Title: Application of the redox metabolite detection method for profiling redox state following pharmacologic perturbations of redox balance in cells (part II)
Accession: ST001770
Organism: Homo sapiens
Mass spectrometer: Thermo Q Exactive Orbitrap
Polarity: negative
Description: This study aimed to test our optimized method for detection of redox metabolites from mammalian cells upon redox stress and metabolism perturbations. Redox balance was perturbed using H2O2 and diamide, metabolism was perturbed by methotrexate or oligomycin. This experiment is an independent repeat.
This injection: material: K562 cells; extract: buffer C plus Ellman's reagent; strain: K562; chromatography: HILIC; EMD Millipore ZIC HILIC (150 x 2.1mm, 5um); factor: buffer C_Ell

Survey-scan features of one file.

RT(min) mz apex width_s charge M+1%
12.54 239.140 8.4e4 11 - -
12.54 578.909 5.7e4 14 - -
12.58 143.108 6.3e5 74 - -
12.58 458.949 1.9e5 33 - -
12.58 235.122 1.6e5 30 - -
12.58 286.920 1.5e5 81 1 14
12.58 336.888 7.3e4 6 - -
12.58 247.010 7.1e4 9 - -
12.58 252.469 6.7e4 14 - -
12.62 460.901 3.8e5 54 - -
12.62 220.179 2.5e5 193 - -
12.62 100.986 2.4e5 102 - -
12.62 459.906 1.7e5 9 - -
12.62 93.035 1.4e5 156 - -
12.62 239.060 1.3e5 7 - -
12.62 556.927 7.9e4 7 - -
12.62 250.145 7.9e4 7 - -
12.62 310.979 7.8e4 16 - -
12.65 422.088 5.1e5 12 1 19
12.65 80.965 3.7e5 222 - -
12.65 154.995 2.4e5 9 - -
12.65 226.018 1.3e5 7 - -
12.65 220.973 1.3e5 8 - -
12.65 409.076 1.0e5 7 - -
12.65 396.962 8.6e4 7 - -
12.65 221.964 8.6e4 7 - -
12.67 399.011 1.5e5 12 - -
12.69 415.923 1.6e5 16 - -
12.72 458.903 8.3e5 59 - -
12.72 135.986 7.4e5 15 - -
12.72 198.060 6.4e5 17 - -
12.72 108.992 5.5e5 20 - -
12.72 168.984 3.3e5 15 - -
12.72 167.989 3.2e5 20 - -
12.72 101.061 3.0e5 107 - -
12.72 138.986 2.3e5 17 - -
12.72 235.171 1.3e5 9 1 3
12.72 480.930 1.2e5 7 - -
12.72 395.970 1.2e5 7 - -
12.72 532.905 1.2e5 7 - -
12.72 306.985 1.2e5 7 - -
12.72 633.924 1.1e5 9 - -
12.76 169.992 8.5e5 26 - -
12.76 108.000 8.4e5 17 - -
12.76 317.946 7.7e5 16 - -
12.76 125.002 6.4e5 15 - -
12.76 98.490 5.4e5 13 - -
12.76 125.995 3.6e5 22 - -
12.76 73.030 3.6e5 325 - -
12.76 253.944 2.6e5 17 - -
12.76 227.202 2.1e5 7 - -
12.76 283.265 1.8e5 7 - -
12.76 437.906 1.4e5 11 - -
12.76 434.927 1.3e5 7 - -
12.76 263.476 1.3e5 7 - -
12.80 136.994 7.2e5 17 - -
12.80 538.922 3.0e5 12 - -
12.80 639.942 2.6e5 11 - -
12.80 581.948 1.8e5 7 - -
12.80 440.945 1.7e5 21 1 9
12.80 325.185 1.7e5 7 - -
12.80 411.996 9.8e4 13 - -
12.80 336.888 9.1e4 7 - -
12.83 147.030 5.1e5 135 - -
12.83 226.018 2.3e5 7 - -
12.83 168.082 1.6e5 358 - -
12.83 420.958 1.5e5 15 - -
12.83 275.018 1.4e5 12 - -
12.83 317.937 1.4e5 15 - -
12.83 105.019 1.3e5 350 - -
12.83 235.171 1.1e5 7 - -
12.83 235.943 1.1e5 7 - -
12.83 223.028 1.1e5 7 - -
12.83 256.237 8.4e4 7 - -
12.83 390.982 8.2e4 7 - -
12.83 239.060 8.2e4 7 - -
12.83 484.967 8.1e4 7 - -
12.83 261.150 8.1e4 7 - -
12.83 661.925 7.1e4 7 - -
12.87 461.904 2.0e5 5 - -
12.87 286.920 1.7e5 26 - -
12.87 339.928 1.7e5 14 - -
12.87 198.013 1.5e5 9 - -
12.87 288.917 9.7e4 7 - -
12.87 504.945 9.5e4 7 - -
12.87 339.200 9.3e4 9 - -
12.87 259.022 8.7e4 7 - -
12.91 259.961 2.4e5 28 - -
12.91 227.202 1.5e5 134 - -
12.91 506.993 1.1e5 7 - -
12.91 325.933 9.4e4 10 - -
12.91 293.937 8.7e4 11 - -
12.91 529.957 6.7e4 11 - -
12.92 337.042 2.0e5 10 1 5
12.94 154.997 1.8e5 7 - -
12.94 197.914 1.8e5 7 - -
12.94 84.009 1.7e5 304 - -
12.94 193.024 1.1e5 31 - -
12.94 367.053 9.4e4 7 - -
12.94 250.145 7.8e4 12 - -
12.94 429.021 7.7e4 8 - -
12.94 102.056 7.5e4 11 - -
12.94 122.025 7.3e4 13 - -
12.98 91.022 9.7e5 37 - -
12.98 89.024 4.7e5 9 - -
12.98 125.025 1.9e5 20 - -
12.98 154.015 1.7e5 102 - -
12.98 134.047 1.5e5 273 - -
12.98 113.025 1.5e5 20 - -
12.98 212.003 1.4e5 41 - -
12.98 241.218 6.2e4 45 - -
12.98 361.910 6.0e4 7 - -
12.98 220.147 5.9e4 14 - -
13.00 698.990 9.9e4 14 - -
13.01 116.983 6.4e5 13 - -
13.01 601.011 3.6e5 13 1 13
13.01 271.473 2.4e5 20 - -
13.01 402.996 1.6e5 14 1 10
13.01 168.013 7.7e4 70 - -
13.01 158.127 7.3e4 345 - -
13.01 720.971 6.9e4 13 - -
13.01 74.025 6.5e4 48 - -
13.03 622.995 1.1e5 15 1 19
13.05 216.015 8.2e5 17 1 7
13.05 209.031 3.3e5 28 - -
13.05 172.025 2.2e5 17 - -
13.09 78.959 2.8e5 7 - -
13.09 559.932 1.8e5 23 1 8
13.09 545.951 1.1e5 17 1 17
13.09 194.947 1.1e5 61 - -
13.09 641.943 1.0e5 20 - -
13.09 565.934 9.1e4 24 - -
13.12 91.022 9.2e5 37 - -
13.12 89.024 4.4e5 9 - -
13.12 442.018 2.1e5 22 1 15
13.12 87.045 1.6e5 227 - -
13.12 543.969 1.4e5 13 - -
13.12 74.991 8.9e4 175 - -
13.12 184.986 7.4e4 28 - -
13.12 136.962 5.9e4 57 - -
13.12 145.051 5.7e4 155 - -
13.16 543.950 5.5e5 24 1 31
13.16 361.042 4.8e5 13 1 10
13.16 523.988 9.9e4 19 1 13
13.18 581.913 7.9e4 22 1 15
13.18 663.923 6.4e4 18 - -
13.20 78.959 2.5e5 7 - -
13.20 240.054 1.3e5 11 - -
13.20 174.947 8.2e4 39 - -
13.23 349.042 1.0e5 19 - -
13.23 130.051 8.9e4 352 - -
13.23 118.005 6.4e4 168 - -
13.23 149.028 6.0e4 17 - -
13.27 156.943 1.6e5 59 - -
13.27 220.900 6.7e4 29 - -
13.31 78.959 2.4e5 11 - -
13.31 158.944 1.7e5 39 - -
13.31 224.916 1.4e5 26 - -
13.31 192.920 9.4e4 28 - -
13.31 260.893 7.5e4 20 - -
13.31 238.911 5.9e4 24 - -
13.34 128.035 1.0e6 13 - -
13.34 189.004 6.7e5 13 1 7
13.34 188.940 1.5e5 48 - -
13.34 152.927 9.9e4 41 - -
13.34 222.915 8.1e4 20 - -
13.38 143.108 5.8e5 22 - -
13.38 198.004 5.7e5 55 1 7
13.38 153.067 2.2e5 26 - -
13.38 118.952 1.3e5 59 - -
13.38 295.886 1.1e5 42 - -
13.38 297.883 7.7e4 17 - -
13.41 140.978 6.4e4 48 - -
13.45 216.929 1.6e5 63 - -
13.49 122.968 1.6e5 57 - -
13.49 327.032 8.1e4 20 - -
13.49 198.918 6.5e4 55 - -
13.51 385.017 9.5e4 16 - -
13.52 313.186 2.3e5 14 1 14
13.52 203.089 5.9e4 20 - -
13.54 287.039 1.3e5 19 - -
13.56 128.035 1.1e6 17 - -
13.56 347.026 4.1e5 21 1 14
13.56 265.057 3.8e5 17 1 8
13.56 115.077 3.4e5 33 - -
13.56 185.091 1.5e5 20 - -
13.56 110.025 1.3e5 33 - -
13.56 219.067 1.2e5 22 - -
13.56 187.966 1.1e5 17 - -
13.56 223.088 9.4e4 17 - -
13.56 285.038 8.1e4 18 - -
13.56 281.022 7.6e4 19 - -
13.56 291.055 7.5e4 16 - -
13.56 142.999 6.8e4 20 - -
13.60 229.959 2.3e5 26 - -
13.60 133.014 1.6e5 100 - -
13.60 483.986 9.3e4 14 - -
13.60 153.113 7.2e4 20 - -
13.60 337.042 6.5e4 12 - -
13.63 342.045 9.7e5 12 1 14
